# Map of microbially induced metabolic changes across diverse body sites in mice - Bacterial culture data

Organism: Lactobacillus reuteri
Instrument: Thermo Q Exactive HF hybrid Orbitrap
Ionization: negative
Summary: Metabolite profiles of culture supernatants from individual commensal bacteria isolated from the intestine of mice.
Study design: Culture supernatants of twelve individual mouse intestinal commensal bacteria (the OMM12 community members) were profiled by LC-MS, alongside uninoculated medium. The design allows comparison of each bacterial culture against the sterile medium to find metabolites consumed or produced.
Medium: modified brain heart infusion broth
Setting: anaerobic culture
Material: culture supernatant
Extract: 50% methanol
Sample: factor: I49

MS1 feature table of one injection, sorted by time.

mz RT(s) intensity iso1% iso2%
201.821 328 1.1e5 - -
345.092 328 4.9e4 14 -
283.032 328 3.6e4 - -
221.053 328 3.2e4 - -
102.933 328 2.6e4 - -
361.909 328 2.4e4 - -
344.145 328 2.2e4 - -
629.265 328 2.1e4 - -
289.103 328 1.8e4 - -
249.807 328 4.6e4 - -
330.111 329 9.0e4 17 14
180.812 329 6.5e4 - -
180.813 329 5.1e4 - -
272.748 329 4.3e4 - -
225.087 329 3.6e4 - -
226.760 329 3.4e4 - -
255.821 329 1.7e4 - -
189.931 329 1.3e4 - -
356.127 330 1.1e5 18 -
274.056 330 1.1e5 11 -
220.766 330 9.5e4 - -
328.150 330 4.7e4 16 -
182.810 330 2.2e4 - -
443.140 330 2.2e4 - -
204.790 330 2.2e4 - -
171.029 330 1.8e4 - -
305.080 330 7.7e4 12 -
160.841 330 5.7e4 - -
162.838 330 5.6e4 - -
265.043 330 4.1e4 - -
183.847 330 1.9e4 - -
208.786 330 1.7e4 - -
206.788 330 1.5e4 - -
164.835 330 1.3e4 - -
203.819 331 1.0e5 - -
309.069 331 7.3e4 - -
277.154 331 4.0e4 - -
89.008 331 2.2e4 - -
199.021 332 1.1e5 - -
369.176 332 2.5e4 - -
230.959 332 2.0e4 - -
287.087 332 1.7e4 - -
267.071 332 2.9e4 - -
260.022 332 2.6e4 - -
87.013 332 1.8e4 - -
290.102 332 1.7e4 - -
271.129 332 1.7e4 - -
203.817 332 1.3e4 - -
139.984 333 8.9e4 - -
234.938 333 8.7e4 - -
287.123 333 7.0e4 19 -
227.936 333 5.4e4 - -
236.934 333 3.8e4 - -
243.134 333 2.8e4 - -
279.088 333 2.7e4 - -
222.043 333 2.7e4 - -
385.150 333 2.1e4 - -
449.107 333 2.1e4 - -
232.959 333 2.0e4 - -
189.040 333 1.3e4 - -
181.025 334 6.6e4 - -
526.232 334 2.7e4 - -
270.144 334 2.1e4 - -
188.933 334 1.9e4 - -
311.048 334 1.7e4 - -
566.281 334 1.4e4 - -
447.121 334 1.3e4 - -
181.054 334 1.3e4 - -
243.170 334 1.1e5 12 -
86.993 334 1.0e5 - -
438.171 334 6.7e4 17 -
383.129 334 4.7e4 - -
425.249 334 4.2e4 - -
318.959 334 3.4e4 - -
269.168 334 3.4e4 - -
87.001 334 2.7e4 - -
388.171 334 2.1e4 - -
238.032 334 1.8e4 - -
181.087 334 1.8e4 - -
324.080 334 1.7e4 - -
242.027 334 1.6e4 - -
59.013 334 1.3e4 - -
302.098 335 1.1e5 15 -
382.153 335 5.3e4 - -
503.212 335 4.5e4 - -
130.050 335 3.1e4 - -
390.124 335 2.5e4 - -
480.218 335 2.2e4 - -
366.090 335 1.9e4 - -
279.987 335 1.4e4 - -
443.191 335 1.3e4 - -
282.995 335 7.8e4 - -
170.969 335 7.2e4 - -
328.123 335 5.5e4 17 -
307.003 335 5.5e4 16 -
196.072 335 4.3e4 - -
284.991 335 3.8e4 - -
194.996 335 3.5e4 - -
284.037 335 3.2e4 - -
384.946 335 1.7e4 - -
276.949 336 1.1e5 - -
212.980 336 9.3e4 - -
524.316 336 7.8e4 31 -
264.993 336 6.8e4 - -
132.030 336 6.2e4 - -
323.005 336 5.0e4 - -
370.138 336 4.4e4 - -
441.233 336 3.3e4 - -
171.986 336 3.0e4 - -
337.074 336 2.9e4 - -
329.001 336 2.2e4 - -
375.139 336 2.1e4 - -
275.993 336 1.7e4 - -
327.001 336 1.5e4 - -
215.016 336 1.5e4 - -
179.877 336 1.4e4 - -
207.050 336 1.3e4 - -
240.054 337 7.5e4 - -
295.063 337 4.3e4 - -
316.958 337 4.1e4 - -
101.024 337 3.9e4 - -
207.912 337 3.6e4 - -
482.111 337 3.0e4 - -
342.935 337 3.0e4 - -
321.998 337 2.4e4 - -
71.014 337 1.9e4 - -
204.050 337 1.9e4 - -
209.911 337 1.5e4 - -
425.212 337 1.4e4 - -
209.066 337 1.3e4 - -
430.254 337 1.2e4 - -
119.975 337 4.9e4 - -
278.944 337 4.3e4 - -
325.006 337 3.7e4 - -
373.113 337 2.8e4 - -
329.134 337 2.3e4 - -
88.988 337 2.0e4 - -
221.049 337 1.2e4 - -
87.024 338 1.2e5 - -
86.993 338 1.1e5 - -
198.009 338 6.7e4 22 -
182.873 338 3.8e4 - -
272.105 338 3.8e4 - -
392.142 338 3.3e4 - -
117.019 338 3.2e4 - -
314.108 338 2.7e4 - -
130.929 338 1.9e4 - -
320.954 338 1.9e4 - -
160.024 338 1.6e4 - -
304.096 338 1.3e4 - -
301.139 338 1.3e4 - -
373.007 338 1.3e4 - -
89.040 338 1.3e4 - -
181.026 338 1.2e5 - -
127.001 338 6.1e4 - -
259.092 338 5.0e4 - -
313.008 338 2.8e4 - -
372.138 338 2.6e4 - -
87.002 338 2.4e4 - -
315.093 338 1.9e4 - -
82.946 338 1.9e4 - -
227.013 338 1.8e4 - -
193.017 338 1.4e4 - -
216.988 338 1.3e4 - -
358.160 338 1.2e4 - -
372.095 339 1.1e5 15 -
466.202 339 2.4e4 - -
268.091 339 2.3e4 - -
433.112 339 1.3e4 - -
291.097 340 5.1e4 - -
207.067 340 1.6e4 - -
194.006 340 1.6e4 - -
110.035 340 1.4e4 - -
227.049 340 3.4e4 - -
112.040 340 2.7e4 - -
370.134 340 2.4e4 - -
71.014 340 1.4e4 - -
425.202 341 7.2e4 25 -
188.055 341 6.2e4 - -
263.139 341 6.1e4 15 -
414.197 341 2.4e4 - -
404.169 341 2.1e4 - -
146.959 341 2.0e4 - -
445.217 341 1.6e4 - -
456.208 341 1.6e4 - -
355.134 341 5.6e4 18 -
376.150 341 4.3e4 - -
216.050 341 3.3e4 - -
263.102 341 3.1e4 - -
368.192 341 2.1e4 - -
179.879 341 1.9e4 - -
320.074 342 6.0e4 - -
181.025 342 5.8e4 - -
425.239 342 4.4e4 19 -
155.045 342 3.7e4 - -
241.043 342 2.7e4 - -
269.004 342 2.2e4 - -
273.144 342 1.7e4 - -
440.101 343 4.0e4 16 -
257.113 343 3.5e4 - -
188.933 343 2.0e4 - -
233.941 343 1.2e4 - -
144.967 343 1.1e5 - -
332.124 343 9.4e4 18 -
181.026 343 5.3e4 - -
283.053 343 3.0e4 - -
322.072 343 1.8e4 - -
302.134 343 1.4e4 - -
166.054 344 5.1e4 - -
146.964 344 3.1e4 - -
87.002 344 1.7e4 - -
89.040 344 1.5e4 - -
144.029 344 1.3e4 - -
159.040 344 1.3e4 - -
75.008 344 1.2e4 - -
162.067 345 2.7e4 - -
112.051 346 3.1e4 - -
204.050 346 2.4e4 - -
328.223 347 1.1e5 17 -
510.301 347 2.2e4 - -
308.097 347 2.0e4 - -
87.003 347 1.6e4 - -
87.002 347 1.6e4 - -
339.152 347 4.9e4 18 -
427.218 347 4.4e4 - -
305.097 347 2.1e4 - -
362.134 347 2.0e4 - -
254.012 347 1.7e4 - -
256.058 347 1.4e4 - -
514.260 347 1.2e4 - -
317.170 348 1.3e4 - -
337.150 348 1.3e4 - -
249.134 349 8.3e4 13 -
297.142 349 6.3e4 12 -
261.108 349 3.7e4 - -
314.171 349 2.8e4 - -
273.108 349 1.9e4 - -
87.015 349 1.3e4 - -
329.079 349 1.2e4 - -
369.176 349 3.8e4 26 -
473.175 349 3.8e4 - -
160.841 349 1.8e4 - -
468.244 349 1.7e4 - -
162.838 349 1.5e4 - -
269.149 349 1.3e4 - -
425.239 350 7.7e4 22 -
438.111 350 4.0e4 21 -
359.084 350 3.3e4 - -
401.095 350 2.2e4 - -
183.847 350 1.2e4 - -
116.928 351 8.9e4 - -
158.045 351 1.8e4 - -
137.986 351 1.4e4 - -
480.158 351 1.3e4 - -
217.082 351 5.5e4 - -
376.150 351 3.3e4 25 -
133.015 351 3.3e4 - -
238.057 351 2.9e4 - -
316.096 351 2.6e4 - -
151.038 351 2.3e4 - -
196.047 351 2.3e4 - -
404.144 351 1.9e4 - -
392.142 351 1.9e4 - -
295.971 351 1.9e4 - -
218.028 352 6.0e4 - -
189.051 352 5.4e4 - -
87.024 352 4.6e4 - -
186.933 352 3.7e4 - -
260.039 352 2.9e4 - -
438.147 352 2.6e4 - -
364.126 352 2.6e4 - -
86.993 353 5.4e4 - -
187.071 353 4.4e4 - -
376.222 353 2.3e4 - -
350.132 353 1.7e4 - -
257.113 353 1.1e5 10 -
329.109 353 2.3e4 - -
396.137 353 2.2e4 - -
360.122 353 1.5e4 - -
235.887 353 1.2e4 - -
403.160 354 2.0e4 - -
178.920 354 1.5e4 - -
144.959 355 4.6e4 - -
145.941 355 1.8e4 - -
230.942 355 1.6e4 - -
356.145 355 8.1e4 15 -
331.107 355 8.0e4 - -
226.801 355 7.8e4 - -
550.359 355 1.6e4 38 -
94.995 355 1.3e4 - -
212.880 356 1.6e4 - -
185.949 356 1.5e4 - -
374.207 357 4.8e4 - -
332.099 357 4.7e4 - -
300.925 357 4.5e4 - -
222.909 357 2.9e4 - -
98.971 357 2.6e4 - -
439.218 357 2.5e4 - -
189.931 357 2.4e4 - -
634.268 357 1.7e4 - -
264.919 357 1.4e4 - -
92.929 357 1.2e4 - -
471.259 357 1.1e5 26 -
295.140 357 1.0e5 12 -
337.150 357 5.5e4 18 -
215.066 357 2.7e4 - -
342.129 357 1.8e4 - -
285.111 357 1.2e4 - -
482.260 358 1.7e4 - -
129.019 359 6.6e4 - -
516.181 359 4.8e4 26 -
90.933 359 3.3e4 - -
430.027 359 3.0e4 - -
284.098 359 3.0e4 - -
362.134 359 2.1e4 - -
243.097 359 1.8e4 - -
334.150 359 1.3e4 - -
413.275 359 1.2e4 - -
173.008 360 5.1e4 - -
85.029 360 2.2e4 - -
228.062 360 5.0e4 - -
314.134 360 3.1e4 18 -
463.179 360 2.5e4 23 -
147.938 360 1.8e4 - -
327.129 361 9.2e4 11 -
331.103 361 3.9e4 - -
225.060 361 3.4e4 - -
336.857 361 3.3e4 - -
136.909 361 2.3e4 - -
186.113 361 1.6e4 - -
180.899 362 5.1e4 - -
229.118 362 4.8e4 - -
277.154 362 4.3e4 20 -
465.158 362 2.3e4 - -
360.122 362 1.7e4 - -
182.896 362 1.6e4 - -
240.910 362 1.5e4 - -
147.040 362 1.4e4 - -
144.943 362 5.6e4 - -
136.861 362 2.3e4 - -
104.035 362 2.2e4 - -
404.144 362 1.5e4 - -
368.912 362 1.4e4 - -
387.285 362 1.3e4 - -
136.862 363 7.6e4 - -
134.865 364 1.2e5 - -
314.207 364 6.7e4 16 -
355.161 364 5.1e4 15 -
553.121 364 3.4e4 22 -
491.153 365 6.3e4 22 -
360.195 365 3.0e4 20 -
543.166 365 2.0e4 22 -
559.140 365 1.6e4 - -
454.194 365 1.4e4 - -
115.020 365 1.2e4 - -
409.217 365 5.3e4 18 -
86.993 365 1.9e4 - -
235.925 366 4.9e4 - -
311.100 366 2.8e4 - -
256.081 366 2.8e4 - -
327.063 366 2.1e4 - -
468.244 366 1.8e4 - -
337.137 366 1.6e4 - -
259.129 366 1.5e4 - -
253.082 366 1.5e4 - -
340.222 367 9.6e4 17 -
369.176 367 4.7e4 16 -
378.126 367 2.7e4 - -
123.911 367 2.0e4 - -
299.097 367 1.3e4 - -
388.117 367 3.2e4 - -
191.928 367 3.1e4 - -
414.064 367 2.9e4 - -
362.134 367 1.7e4 - -
302.150 368 1.5e4 - -
229.045 369 4.1e4 - -
172.985 369 1.8e4 - -
188.932 370 9.2e4 - -
150.055 370 3.7e4 - -
242.077 370 2.3e4 - -
274.888 370 2.0e4 - -
247.111 370 1.4e4 - -
571.272 370 1.4e4 28 -
306.156 371 1.2e5 18 -
459.153 371 5.3e4 21 -
112.962 371 3.0e4 - -
306.093 371 2.0e4 - -
352.161 371 1.9e4 - -
481.135 371 1.6e4 - -
394.171 371 1.4e4 - -
166.050 371 1.3e4 - -
113.007 372 5.8e4 - -
342.875 372 5.7e4 - -
283.126 372 2.8e4 - -
394.194 372 2.4e4 16 35
303.133 372 1.4e4 - -
295.126 372 8.8e4 12 -
253.043 372 5.8e4 - -
363.113 372 2.7e4 - -
273.071 372 2.3e4 - -
